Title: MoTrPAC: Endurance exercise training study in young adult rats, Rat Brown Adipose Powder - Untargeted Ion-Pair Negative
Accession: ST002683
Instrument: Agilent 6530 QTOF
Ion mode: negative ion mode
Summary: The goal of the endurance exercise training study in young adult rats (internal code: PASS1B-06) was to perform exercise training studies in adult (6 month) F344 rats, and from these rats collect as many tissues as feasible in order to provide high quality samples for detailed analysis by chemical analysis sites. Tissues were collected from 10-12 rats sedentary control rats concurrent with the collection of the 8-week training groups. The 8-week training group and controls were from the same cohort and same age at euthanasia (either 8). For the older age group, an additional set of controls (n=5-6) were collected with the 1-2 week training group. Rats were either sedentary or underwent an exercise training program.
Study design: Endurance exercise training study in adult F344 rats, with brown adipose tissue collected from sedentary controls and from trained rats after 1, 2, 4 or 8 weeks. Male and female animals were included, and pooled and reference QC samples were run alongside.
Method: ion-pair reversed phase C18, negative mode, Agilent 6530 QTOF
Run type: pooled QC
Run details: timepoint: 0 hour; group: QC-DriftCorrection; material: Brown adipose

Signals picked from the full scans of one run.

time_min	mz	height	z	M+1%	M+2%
13.60	771.045	6.0e3	1	59	-
13.60	761.043	5.4e3	-	-	-
13.60	731.034	5.4e3	1	56	-
13.60	532.112	5.2e3	-	-	-
13.60	777.040	4.9e3	-	-	-
13.60	567.019	4.8e3	-	-	-
13.60	760.047	3.4e3	-	-	-
13.60	770.064	2.6e3	-	-	-
13.60	814.056	2.6e3	-	-	-
13.62	719.035	5.9e3	-	-	-
13.62	655.031	5.4e3	-	-	-
13.62	815.050	4.3e3	-	-	-
13.62	841.049	3.9e3	-	-	-
13.62	710.042	3.8e3	-	-	-
13.62	724.047	3.7e3	-	-	-
13.62	748.052	3.5e3	-	-	-
13.62	834.057	2.8e3	-	-	-
13.62	822.056	2.8e3	-	-	-
13.62	828.053	2.5e3	-	-	-
13.62	840.059	2.3e3	-	-	-
13.62	499.009	2.1e3	-	-	-
13.64	445.200	5.5e3	-	-	-
13.64	643.027	5.4e3	1	54	-
13.64	691.035	5.3e3	1	67	-
13.64	667.030	5.0e3	-	-	-
13.64	758.047	3.5e3	-	-	-
13.64	708.042	3.5e3	-	-	-
13.64	852.059	2.5e3	-	-	-
13.64	895.074	2.5e3	-	-	-
13.64	848.060	2.4e3	-	-	-
13.65	733.039	6.9e3	-	-	-
13.65	722.046	3.6e3	-	-	-
13.65	694.041	3.6e3	-	-	-
13.65	818.060	3.5e3	-	-	-
13.65	756.047	3.4e3	-	-	-
13.65	648.035	3.4e3	-	-	-
13.65	473.267	3.4e3	-	-	-
13.65	766.052	3.4e3	-	-	-
13.65	666.032	3.4e3	-	-	-
13.65	778.043	3.2e3	-	-	-
